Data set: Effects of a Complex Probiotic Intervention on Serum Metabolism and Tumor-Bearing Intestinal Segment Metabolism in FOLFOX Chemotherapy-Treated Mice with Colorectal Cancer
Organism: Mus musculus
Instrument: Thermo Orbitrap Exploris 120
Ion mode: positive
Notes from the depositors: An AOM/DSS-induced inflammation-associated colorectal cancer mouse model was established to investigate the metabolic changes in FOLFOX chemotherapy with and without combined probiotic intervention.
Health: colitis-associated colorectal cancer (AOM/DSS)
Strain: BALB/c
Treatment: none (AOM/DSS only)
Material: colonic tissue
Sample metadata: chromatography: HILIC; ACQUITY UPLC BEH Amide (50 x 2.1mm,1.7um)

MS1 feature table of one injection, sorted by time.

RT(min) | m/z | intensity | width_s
3.79 | 328.161 | 3.7e5 | 5
3.79 | 275.134 | 3.2e5 | 7
3.81 | 333.028 | 1.8e6 | 5
3.81 | 88.039 | 1.2e6 | 5
3.81 | 231.134 | 9.1e5 | 4
3.81 | 193.982 | 8.8e5 | 7
3.81 | 288.130 | 8.2e5 | 4
3.81 | 346.160 | 7.2e5 | 3
3.81 | 116.034 | 6.6e5 | 4
3.81 | 349.110 | 5.8e5 | 3
3.81 | 289.139 | 5.8e5 | 6
3.81 | 447.725 | 5.5e5 | 4
3.81 | 349.002 | 5.5e5 | 5
3.81 | 236.149 | 4.7e5 | 5
3.81 | 148.097 | 4.4e5 | 14
3.81 | 272.124 | 4.3e5 | 5
3.81 | 343.197 | 4.2e5 | 7
3.81 | 311.033 | 3.2e5 | 5
3.81 | 370.984 | 3.2e5 | 6
3.81 | 219.108 | 3.1e5 | 3
3.82 | 357.008 | 2.0e6 | 3
3.82 | 309.144 | 1.5e6 | 3
3.82 | 376.993 | 1.3e6 | 3
3.82 | 332.146 | 7.9e5 | 3
3.82 | 176.066 | 6.2e5 | 3
3.82 | 602.308 | 5.2e5 | 4
3.82 | 208.118 | 5.2e5 | 7
3.82 | 245.124 | 4.2e5 | 4
3.82 | 323.002 | 3.5e5 | 4
3.82 | 288.228 | 3.2e5 | 3
3.82 | 255.134 | 3.1e5 | 7
3.83 | 116.070 | 2.8e6 | 14
3.83 | 314.171 | 2.6e6 | 8
3.83 | 174.087 | 2.0e6 | 15
3.83 | 252.073 | 1.4e6 | 3
3.83 | 288.166 | 1.3e6 | 3
3.83 | 231.097 | 8.4e5 | 3
3.83 | 333.213 | 8.2e5 | 3
3.83 | 226.072 | 6.9e5 | 3
3.83 | 350.156 | 5.7e5 | 3
